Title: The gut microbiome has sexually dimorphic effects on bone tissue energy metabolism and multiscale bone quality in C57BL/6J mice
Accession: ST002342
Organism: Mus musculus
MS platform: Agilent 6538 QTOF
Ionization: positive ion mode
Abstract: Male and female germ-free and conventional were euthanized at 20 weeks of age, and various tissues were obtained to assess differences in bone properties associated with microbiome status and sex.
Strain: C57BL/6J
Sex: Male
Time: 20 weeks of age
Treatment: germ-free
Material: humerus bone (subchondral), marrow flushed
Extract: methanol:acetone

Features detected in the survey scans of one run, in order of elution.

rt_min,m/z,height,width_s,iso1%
8.82,114.088,1.4e3,14,-
8.82,104.954,1.3e3,10,-
8.84,139.121,2.3e3,19,-
8.84,120.903,1.8e3,14,-
8.84,172.861,1.7e3,38,-
8.86,108.961,5.0e3,46,-
8.86,175.915,2.8e3,133,-
8.89,126.965,6.6e3,23,-
8.89,214.141,2.2e3,16,-
8.89,149.935,1.7e3,19,-
8.91,120.078,2.2e3,34,-
8.91,124.276,1.1e3,16,-
8.93,571.976,6.2e3,5,66
8.93,136.057,3.0e3,71,-
8.93,120.907,2.6e3,26,-
8.93,220.880,2.0e3,40,-
8.93,158.946,1.9e3,83,-
8.93,132.099,1.7e3,23,-
8.93,232.886,1.4e3,20,-
8.95,159.965,2.0e3,38,-
8.95,110.974,1.8e3,40,-
8.95,124.365,8.7e2,14,-
8.98,108.077,4.4e3,29,-
9.00,123.135,2.8e3,12,-
9.00,158.959,1.5e3,16,-
9.00,353.263,1.2e3,18,-
9.00,111.073,1.1e3,14,-
9.00,124.287,1.0e3,14,-
9.02,193.928,2.3e3,159,-
9.02,172.856,1.9e3,7,-
9.04,131.959,2.0e3,54,-
9.04,132.063,1.6e3,10,-
9.04,124.210,1.1e3,25,-
9.07,128.948,2.8e3,45,-
9.09,586.658,4.5e3,5,100
9.09,214.136,2.7e3,232,-
9.09,166.128,2.5e3,59,-
9.09,132.071,1.8e3,8,-
9.09,112.939,1.1e3,8,-
9.11,114.914,3.8e3,38,-
